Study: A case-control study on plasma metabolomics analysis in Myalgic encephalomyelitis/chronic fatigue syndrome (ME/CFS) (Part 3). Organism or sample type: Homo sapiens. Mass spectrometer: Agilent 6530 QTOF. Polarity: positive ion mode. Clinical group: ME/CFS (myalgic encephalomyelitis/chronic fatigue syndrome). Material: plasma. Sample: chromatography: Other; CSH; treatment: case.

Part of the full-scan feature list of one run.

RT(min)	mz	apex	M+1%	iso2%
0.15	122.067	1.3e4	-	-
0.42	198.096	6.0e4	-	-
0.45	301.142	1.6e4	-	-
0.45	150.112	1.5e4	-	-
0.45	204.122	1.3e4	-	-
0.45	166.100	1.0e4	-	-
0.45	217.104	2.5e4	-	-
0.45	173.078	2.4e4	-	-
0.45	162.113	2.3e4	-	-
0.45	164.127	1.8e4	-	-
0.45	432.279	1.5e4	19	-
0.45	140.067	1.0e4	-	-
0.45	202.179	1.0e4	-	-
0.45	261.129	9.6e3	-	-
0.46	195.122	4.1e4	-	-
0.46	163.122	3.6e4	-	-
0.46	139.051	3.0e4	-	-
0.46	344.227	2.1e4	27	-
0.46	151.097	2.1e4	-	-
0.46	239.149	2.0e4	-	-
0.46	388.253	1.8e4	23	-
0.46	300.194	1.6e4	-	-
0.47	476.305	9.8e3	26	-
0.48	178.130	1.8e4	-	-
0.50	172.132	3.5e4	-	-
0.50	131.162	2.9e4	-	-
0.50	133.077	2.0e4	-	-
0.50	193.142	1.4e4	-	-
0.51	242.128	1.3e4	-	-
0.51	200.073	1.1e4	-	-
0.52	275.131	1.6e4	-	-
0.52	251.183	1.2e4	-	-
0.53	200.164	2.8e4	-	-
0.55	207.158	8.5e4	17	-
0.55	244.190	7.3e4	19	-
0.55	288.227	2.8e4	20	-
0.55	224.185	2.3e4	-	-
0.55	209.198	1.5e4	-	-
0.55	229.142	1.4e4	-	-
0.55	122.062	1.2e4	-	-
0.55	331.294	1.2e4	-	-
0.59	348.126	1.0e4	-	-
0.60	297.196	4.3e4	33	-
0.60	296.232	1.1e4	-	-
0.60	375.136	1.0e4	-	-
0.60	228.195	3.3e5	16	-
0.60	272.234	5.9e4	19	-
0.60	250.177	3.5e4	11	-
0.60	315.299	3.3e4	-	-
0.60	329.314	1.2e4	-	-
0.61	190.125	2.0e4	-	-
0.65	205.087	1.1e4	-	-
0.68	343.294	1.3e4	-	-
0.73	268.194	1.3e4	-	-
0.75	300.146	1.1e4	-	-
0.75	300.281	1.2e4	-	-
0.76	256.226	1.6e4	-	-
0.78	341.279	3.1e5	23	-
0.78	428.383	5.8e4	25	-
0.78	385.316	2.6e4	28	-
0.78	442.398	2.2e4	24	-
0.83	122.067	1.3e4	-	-
0.85	172.116	1.6e4	-	-
0.85	214.252	1.3e4	-	-
0.91	370.294	1.4e4	-	-
0.94	371.321	9.8e3	-	-
1.01	122.067	1.2e4	-	-
1.06	267.185	6.7e5	29	-
1.09	422.372	2.3e4	21	-
1.11	354.276	2.7e4	-	-
1.11	368.291	9.9e3	-	-
1.14	286.273	3.7e5	22	3
1.14	268.262	6.3e4	21	-
1.14	520.339	1.9e4	32	-
1.21	544.338	3.7e4	34	-
1.24	520.339	1.8e5	30	6
1.25	172.115	1.9e4	-	-
1.25	415.241	1.6e4	32	15
1.26	122.068	1.3e4	-	-
1.29	664.460	9.8e3	42	-
1.29	620.437	9.9e3	43	-
1.29	576.411	9.8e3	28	-
1.30	532.382	1.1e4	27	-
1.36	466.292	3.9e4	27	4
1.37	496.339	5.4e4	29	-
1.37	187.060	1.6e4	-	-
1.42	122.065	1.2e4	-	-
1.49	496.338	9.6e5	26	5
1.49	518.322	1.6e4	24	-
1.50	585.228	1.2e4	42	32
1.51	522.355	1.7e4	37	-
1.52	122.061	1.3e4	-	-
1.58	403.232	1.1e4	-	-
1.59	810.556	1.2e4	44	-
1.60	766.530	1.4e4	44	11
1.60	300.144	1.0e4	-	-
1.62	722.504	1.8e4	40	-
1.63	634.451	2.3e4	43	8
1.63	678.478	2.2e4	41	-
1.63	590.425	2.1e4	37	9
1.64	546.399	2.0e4	36	8
1.65	522.354	9.3e4	32	6
1.66	502.371	1.5e4	30	14
1.66	458.345	1.1e4	34	-
1.68	510.354	2.0e4	32	-
1.69	400.341	1.4e4	-	-
1.70	341.351	2.5e4	22	-
1.72	149.023	9.9e3	-	-
1.79	174.127	2.5e4	14	-
1.82	284.329	2.4e4	-	-
1.85	510.354	3.1e5	29	7
1.86	426.356	2.1e4	29	-
1.88	402.356	2.5e4	33	-
1.93	355.095	1.3e4	27	-
2.07	122.063	1.4e4	-	-
2.07	524.370	1.3e4	27	-
2.20	122.066	1.4e4	-	-
2.21	350.304	1.0e4	-	-
2.26	524.370	1.7e5	30	7
2.27	122.063	1.3e4	-	-
2.36	410.260	1.1e4	39	-
2.39	350.310	1.3e4	-	-
2.48	286.229	1.2e4	-	-
2.51	369.383	2.2e5	29	6
2.53	385.377	3.5e4	34	-
2.61	354.335	1.3e4	-	-
2.68	331.283	1.0e4	-	-
2.72	430.388	2.8e4	24	9
2.72	122.063	1.4e4	-	-
2.75	425.197	1.7e4	-	-
2.75	226.211	1.0e4	-	-
2.80	122.065	1.3e4	-	-
2.82	298.274	1.4e4	-	-
2.82	301.142	1.1e4	-	-
2.82	350.302	1.1e4	-	-
2.83	374.325	2.5e4	24	-
2.84	357.299	1.8e4	26	-
2.85	122.062	1.4e4	-	-
2.87	371.099	1.5e4	-	-
2.88	473.430	5.7e4	33	6
2.88	430.363	4.5e4	28	-
2.88	228.197	3.0e4	-	-
2.88	554.176	2.2e4	46	42
2.88	487.445	2.2e4	34	-
2.88	208.168	9.8e3	-	-
2.92	439.212	1.5e4	23	-
2.94	345.299	3.5e4	21	-
2.94	327.288	1.8e4	-	-
2.96	518.368	2.9e5	32	6
2.96	588.446	1.3e5	34	9
2.96	545.378	4.8e4	34	9
2.96	602.462	4.8e4	37	7
2.96	523.323	4.5e4	35	7
2.96	501.341	1.2e4	-	-
3.00	473.430	4.7e4	33	-
3.00	430.364	3.6e4	33	-
3.00	228.197	2.6e4	18	-
3.00	487.444	1.6e4	31	-
3.00	244.189	1.6e4	-	-
3.03	532.900	1.3e4	-	-
3.04	345.299	3.2e5	26	4
3.04	367.280	2.8e5	23	-
3.04	362.325	2.0e5	23	5
3.04	711.571	5.5e4	42	-
3.04	327.288	4.7e4	25	-
3.04	522.880	3.0e4	-	-
3.04	714.604	2.9e4	42	-
3.04	741.615	1.3e4	60	-
3.04	713.595	1.2e4	-	-
3.04	389.337	1.1e4	-	-
3.04	380.279	1.1e4	-	-
3.04	383.263	9.8e3	-	-
3.05	446.417	2.2e4	-	-
3.05	546.917	2.1e4	-	-
3.05	432.402	1.9e4	-	-
3.05	301.141	1.5e4	-	-
3.05	547.925	1.3e4	-	-
3.05	689.489	1.1e4	80	-
3.06	667.476	1.7e4	61	-
3.06	122.063	1.2e4	-	-
3.07	211.193	9.8e4	-	-
3.07	645.465	1.8e4	83	-
3.08	623.450	1.9e4	72	-
3.09	253.239	1.1e4	-	-
3.10	225.208	9.2e4	15	33
3.10	425.196	1.9e4	17	-
3.10	601.438	1.9e4	83	-
3.10	239.223	3.4e4	17	44
3.10	213.190	3.0e4	-	-
3.10	579.425	2.3e4	57	-
3.10	212.195	1.4e4	-	-
3.11	557.412	2.1e4	58	-
3.12	500.430	4.5e4	-	-
3.12	535.399	1.7e4	82	-
3.14	284.294	2.6e4	-	-
3.14	1008.739	9.9e3	69	-
3.14	381.299	4.6e5	28	5
3.14	399.310	1.1e5	25	5
3.14	964.712	1.2e4	53	-
3.15	421.292	7.4e5	26	5
3.15	437.265	2.2e4	29	-
3.15	236.167	1.5e4	-	-
3.16	416.336	1.0e6	25	4
3.16	443.347	1.4e5	31	6
3.16	339.288	6.0e4	22	5
3.16	811.568	1.6e4	55	25
3.16	920.687	1.3e4	49	19
3.17	413.266	2.4e4	34	-
3.17	876.661	1.4e4	-	-
3.17	300.146	1.0e4	-	-
3.18	832.635	1.5e4	40	-
3.19	500.430	5.9e4	43	6
3.19	486.414	4.8e4	30	7
3.19	458.385	1.9e4	27	-
3.19	472.399	1.7e4	32	-
3.19	788.608	1.4e4	47	-
3.20	340.392	1.7e4	27	-
3.20	744.583	1.2e4	50	-
3.21	561.948	2.2e4	-	-
3.22	122.061	1.4e4	-	-
3.22	700.555	1.1e4	47	-
3.23	366.263	3.2e4	29	-
3.23	310.310	1.9e4	28	-
3.24	300.289	3.9e4	22	-
3.24	359.315	1.8e4	24	-
3.24	376.340	1.4e4	-	-
3.24	656.528	1.1e4	-	-
3.25	576.417	1.6e4	-	-
3.30	628.194	4.5e4	63	53
3.35	396.454	1.1e4	32	-
3.35	769.546	1.0e4	89	-
3.37	747.531	1.8e4	77	-
3.38	725.520	2.5e4	73	-
3.39	703.505	2.7e4	84	-
3.40	681.492	3.2e4	81	-
3.41	659.479	4.2e4	66	-
3.41	568.425	2.4e4	50	14
3.43	637.466	4.3e4	64	-
3.44	391.283	5.1e5	30	5
3.44	478.388	4.5e5	36	7
3.44	492.403	1.6e5	39	7
3.44	803.542	9.3e4	57	16
3.44	413.265	7.9e4	28	5
3.44	435.320	6.3e4	-	-
3.44	615.453	5.0e4	65	-
3.44	149.023	3.8e4	10	-
3.44	464.372	3.0e4	42	-
3.44	436.329	2.8e4	21	-
3.44	450.355	2.0e4	33	-
3.44	1212.870	1.0e4	61	33
3.45	593.439	4.3e4	63	-
3.45	1168.845	1.1e4	68	-
3.46	371.314	1.2e4	-	-
3.47	571.427	4.6e4	55	-
3.47	482.281	1.5e4	32	-
3.47	1124.821	1.5e4	56	24
3.49	549.926	5.2e4	30	13
3.49	549.414	4.2e4	27	-
3.49	1080.795	1.7e4	67	24
3.49	527.402	3.4e4	66	-
3.49	338.341	3.1e4	31	-
3.49	1036.772	1.8e4	60	25
3.49	425.446	1.0e4	32	-
3.52	505.388	2.2e4	62	-
3.52	992.743	2.0e4	54	19
3.54	948.718	2.2e4	57	18
3.54	483.375	1.7e4	69	-
3.54	410.470	2.2e4	-	-
3.55	904.691	2.6e4	55	17
3.58	860.664	3.0e4	44	18
3.58	226.211	1.6e4	-	-
3.59	816.641	2.3e4	54	14
3.60	439.212	1.7e4	-	-
3.61	425.197	2.1e4	-	-
3.62	772.614	2.0e4	47	19
3.64	728.588	2.2e4	43	-
3.64	312.325	1.4e4	-	-
3.65	368.424	8.2e4	30	5
3.67	684.560	1.9e4	35	-
3.68	413.265	1.8e4	31	-
3.68	338.341	2.9e5	26	4
3.68	382.378	1.2e5	34	5
3.68	702.213	6.6e4	66	55
3.69	675.675	2.6e5	51	14
3.69	360.322	8.9e4	23	-
3.69	439.461	2.2e4	33	-
3.69	425.445	1.7e4	35	-
3.69	640.536	1.3e4	55	-
3.69	697.657	1.1e4	54	-
3.69	860.213	1.1e4	59	19
3.73	471.104	8.1e4	31	65
3.73	596.508	1.3e4	44	-
3.73	475.100	1.2e4	26	-
3.75	552.481	1.0e4	27	-
3.75	424.487	1.0e4	-	-
3.83	506.419	1.5e4	39	-
3.84	419.314	1.5e4	-	-
3.85	460.363	1.2e4	27	-
3.89	125.103	1.0e4	-	-
3.93	934.640	1.0e4	59	19
3.98	438.501	1.4e4	42	-
4.03	366.371	1.8e4	30	-
4.07	253.239	1.3e4	-	-
4.12	776.231	3.7e4	76	68
4.17	675.542	6.5e4	44	13
4.21	186.057	7.3e4	-	-
4.22	452.518	1.3e4	37	-
4.24	439.377	8.4e4	36	6
4.25	530.476	2.7e4	36	8
4.26	474.414	1.7e5	32	6
4.26	935.750	1.1e5	62	20
4.26	701.558	9.7e4	45	13
4.26	544.492	6.6e4	45	10
4.26	479.374	5.6e4	33	-
4.26	501.425	4.7e4	44	11
4.26	257.210	4.3e4	19	-
4.26	516.460	2.6e4	-	-
4.26	495.344	1.0e4	38	-
4.27	558.508	9.5e4	41	9
4.27	457.387	3.0e4	33	-
4.33	479.387	1.1e4	-	-
4.34	125.104	1.2e4	-	-
4.44	187.061	1.1e4	-	-
4.46	122.063	1.1e4	-	-
4.47	689.558	4.3e4	48	13
4.47	241.221	1.9e4	-	-
4.47	730.537	1.6e4	47	15
4.50	618.512	1.0e4	43	16
4.51	122.058	1.2e4	-	-
4.52	425.196	2.9e4	-	-
4.52	531.407	1.4e4	37	18
4.53	439.212	2.4e4	-	-
4.56	122.061	1.2e4	-	-
4.58	780.552	7.0e4	51	-
4.58	806.568	3.4e4	54	-
4.60	226.211	2.2e4	-	-
4.61	850.250	3.2e4	77	67
4.64	239.224	4.8e4	-	-
4.66	756.553	4.2e4	-	-
4.68	782.568	1.0e5	54	13
4.68	768.555	1.1e4	51	21
4.73	512.502	2.3e4	39	-
4.73	784.561	9.7e3	-	-
4.74	757.556	2.2e4	28	11
4.76	744.553	6.1e4	49	15
4.76	1406.137	2.3e4	99	60
4.77	725.555	6.0e4	47	12
4.79	1509.133	5.0e4	94	51
4.80	376.394	2.3e4	-	-
4.81	703.573	1.8e6	46	12
4.81	862.624	4.1e4	56	58
4.81	122.055	1.1e4	-	-
4.81	1612.128	7.3e4	107	64
4.82	828.550	5.7e4	51	18
4.82	522.879	2.7e4	32	12
4.82	886.508	1.2e4	-	-
4.83	806.568	2.8e6	55	17
4.83	887.562	8.6e4	56	18
4.83	764.560	1.5e4	45	-
4.84	627.534	1.9e5	49	12
4.84	904.590	3.5e4	57	19
4.85	909.545	2.3e4	67	23
4.86	706.540	9.8e4	44	11
4.86	770.568	1.6e4	62	25
4.86	369.350	2.5e5	31	5
4.86	776.579	2.9e4	43	24
4.86	794.572	1.3e4	50	21
4.87	729.589	4.1e5	48	14
4.87	832.583	1.4e5	54	19
4.89	211.193	1.6e5	13	30
4.89	603.533	7.7e4	44	11
4.89	227.205	4.9e4	-	-
4.89	425.196	2.2e4	14	-
4.89	863.562	1.9e4	51	-
4.89	439.212	1.9e4	17	-
4.89	1210.807	1.2e4	73	40
4.89	858.596	1.1e4	46	22
4.90	225.208	1.4e5	-	-
4.91	479.391	1.3e4	-	-
4.94	766.570	9.8e3	-	-
4.95	732.554	1.1e5	46	15
4.95	840.622	1.8e4	66	23
4.95	764.525	2.7e4	47	-
4.95	1514.114	1.6e4	87	-
4.96	862.510	1.6e4	60	48
4.96	1688.996	9.8e3	100	-
4.97	782.568	2.4e6	52	14
4.97	1564.129	2.3e5	99	51
4.97	804.551	9.1e4	45	-
5.00	705.590	6.2e4	46	13
5.00	1590.142	5.0e4	103	56
5.00	812.547	1.9e4	55	26
5.03	808.584	3.7e5	52	16
5.03	1540.126	1.2e5	91	-
5.04	1567.143	6.4e4	56	-
5.04	536.165	2.8e4	49	42
5.04	830.567	1.6e4	46	-
5.05	790.571	2.4e4	49	-
5.05	781.050	1.3e4	-	-
5.08	758.568	6.2e6	53	15
